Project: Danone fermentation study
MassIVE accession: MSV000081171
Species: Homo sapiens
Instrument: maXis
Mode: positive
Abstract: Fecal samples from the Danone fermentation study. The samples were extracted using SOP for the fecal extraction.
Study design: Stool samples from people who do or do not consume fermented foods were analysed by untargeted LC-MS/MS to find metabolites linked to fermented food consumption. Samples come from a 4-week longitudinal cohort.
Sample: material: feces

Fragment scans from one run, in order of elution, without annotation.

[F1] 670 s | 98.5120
96.135:2 96.103:3 96.010:93 90.948:15 88.004:7 87.004:100 86.007:2 77.999:3 77.003:3

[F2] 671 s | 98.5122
97.009:33 96.037:3 96.010:76 95.981:4 88.998:3 88.008:8 87.050:3 87.004:100 78.002:2

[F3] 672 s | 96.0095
96.008:100 92.002:8 91.947:6 88.006:8 87.033:12 87.004:49 86.006:8 85.946:6 79.018:7 77.998:6

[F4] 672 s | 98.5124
97.011:25 96.009:85 95.013:7 92.093:4 90.946:19 88.004:8 87.005:100 86.008:4 78.000:5 77.003:3

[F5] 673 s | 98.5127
97.011:14 96.117:2 96.010:98 88.008:3 87.004:100 80.975:3 77.998:7 74.948:2

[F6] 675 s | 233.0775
233.080:100 229.954:7 226.961:5 215.024:6 211.939:33 210.948:5 209.886:3 202.092:5 193.929:15 188.920:5 188.076:5 162.899:7 159.970:9 150.985:6 131.976:13 117.999:5 113.962:8 105.036:10

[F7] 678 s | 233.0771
233.076:100 226.964:6 220.969:6 217.956:4 216.903:6 211.939:22 210.948:5 210.928:6 209.061:5 207.948:4 200.059:4 198.925:5 192.101:5 187.925:4 180.157:7 175.047:5 167.949:4 105.032:10

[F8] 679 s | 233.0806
233.078:100 229.927:7 228.963:4 224.836:6 220.063:7 215.017:12 211.945:21 210.951:9 201.921:6 193.924:5 189.967:5 188.923:9 182.934:7 170.914:4 163.963:5 155.972:4 129.999:5 105.033:15

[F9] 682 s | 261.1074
261.107:100 256.936:3 255.927:4 254.876:4 251.926:6 250.030:3 247.910:5 238.948:6 225.149:5 224.902:4 218.208:4 207.876:4 204.034:4 195.965:3 193.018:4 177.977:4 144.007:6 97.100:5

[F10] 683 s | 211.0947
211.094:5 204.943:6 193.915:4 192.139:8 188.932:16 180.911:6 170.917:7 168.915:5 150.060:13 149.058:100 149.019:7 137.964:5 130.073:6 129.074:5 107.037:8 105.033:31 105.015:7

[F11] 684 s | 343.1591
341.279:10 323.893:7 308.353:7 305.200:6 299.081:6 296.946:7 294.876:7 292.896:5 290.882:7 278.903:6 276.880:6 275.884:6 244.907:6 166.996:7 164.075:10 163.074:100 163.041:6 105.033:69

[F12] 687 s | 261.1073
261.108:100 238.909:5 230.072:11 219.271:8 214.918:6 208.849:5 186.029:4 163.890:5 155.978:5 153.121:6 132.969:7 128.983:8 128.949:6 105.028:7 98.986:7 97.993:5

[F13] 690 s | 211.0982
190.000:3 185.934:3 181.034:3 175.924:4 170.904:3 150.065:10 149.983:4 149.197:3 149.059:100 141.976:4 139.123:4 130.080:5 119.091:7 106.040:4 105.034:42 105.012:3 89.053:3 77.037:6

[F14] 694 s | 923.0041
923.012:100 789.990:53 678.971:5 677.978:25 675.976:5 657.976:5 565.964:17 545.950:3 453.945:5 433.947:4 411.945:4 342.925:5 321.928:13 319.935:8 248.920:4 247.929:13 245.937:9 229.922:4

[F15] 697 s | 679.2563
658.800:5 657.656:4 602.706:4 539.744:4 521.352:4 520.855:4 479.818:6 462.756:6 441.460:7 405.012:4 371.881:5 366.138:18 365.139:100 338.112:10 337.104:32 275.832:7 211.250:7 149.057:9

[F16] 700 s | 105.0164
95.049:100 77.038:43

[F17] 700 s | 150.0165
150.013:50 140.031:11 135.107:39 132.007:15 131.970:10 106.036:12 105.034:100 90.959:8

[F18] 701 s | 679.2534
623.944:7 605.777:6 595.241:6 577.915:6 555.360:5 548.315:6 400.694:5 387.927:5 383.131:5 366.139:38 365.136:100 339.115:6 338.112:16 337.995:5 337.104:45 271.864:6 224.986:5 208.834:5

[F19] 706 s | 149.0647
135.107:16 134.096:8 132.004:9 131.975:8 112.954:8 105.032:100 104.889:6 88.952:8

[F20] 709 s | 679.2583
674.804:5 628.794:4 627.661:5 497.428:4 458.774:5 389.941:6 367.134:13 366.144:13 365.139:100 339.111:5 338.103:17 337.106:67 336.748:4 335.316:7 330.979:6 263.053:6 224.921:5 213.987:5

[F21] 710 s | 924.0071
924.008:2 922.010:100 789.990:10 677.980:6 565.966:3 247.932:4

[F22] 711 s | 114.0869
108.958:18 100.942:21 99.008:5 90.948:100

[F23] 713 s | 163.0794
163.076:100 154.988:6 139.985:8 119.979:7 119.951:4 105.033:46 99.047:5 97.990:4 95.049:5

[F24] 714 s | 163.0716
163.074:100 145.085:10 128.957:10 125.008:10 119.004:6 117.053:5 116.972:6 115.968:6 106.039:7 105.034:60 95.045:8 91.056:6

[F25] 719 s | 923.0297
790.998:24 789.992:100 677.977:89 657.966:15 566.950:10 565.959:34 545.957:10 453.945:27 451.950:11 433.941:17 341.936:12 339.936:11 321.928:24 319.937:12 248.918:10 247.932:39 245.935:11 229.921:23

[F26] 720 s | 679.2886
675.818:4 605.208:5 549.762:5 503.072:5 482.446:4 431.148:4 382.953:3 366.133:18 365.137:100 338.107:10 337.102:39 328.845:3 327.858:4 296.910:4 233.075:4 149.060:4 105.033:5 103.006:15

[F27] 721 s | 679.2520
644.563:5 628.320:5 611.593:5 605.913:5 603.172:6 569.097:9 548.857:6 529.847:6 525.047:5 491.797:7 402.984:5 374.198:6 366.150:8 365.137:100 365.101:14 338.837:5 338.103:11 337.105:76

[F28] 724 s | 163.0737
163.075:100 106.034:5 105.033:51 84.244:11

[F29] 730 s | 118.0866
118.128:5 118.086:100 118.028:8 117.983:9 117.958:10 117.054:7 116.974:21

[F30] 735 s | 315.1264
150.062:15 149.060:100 105.034:11
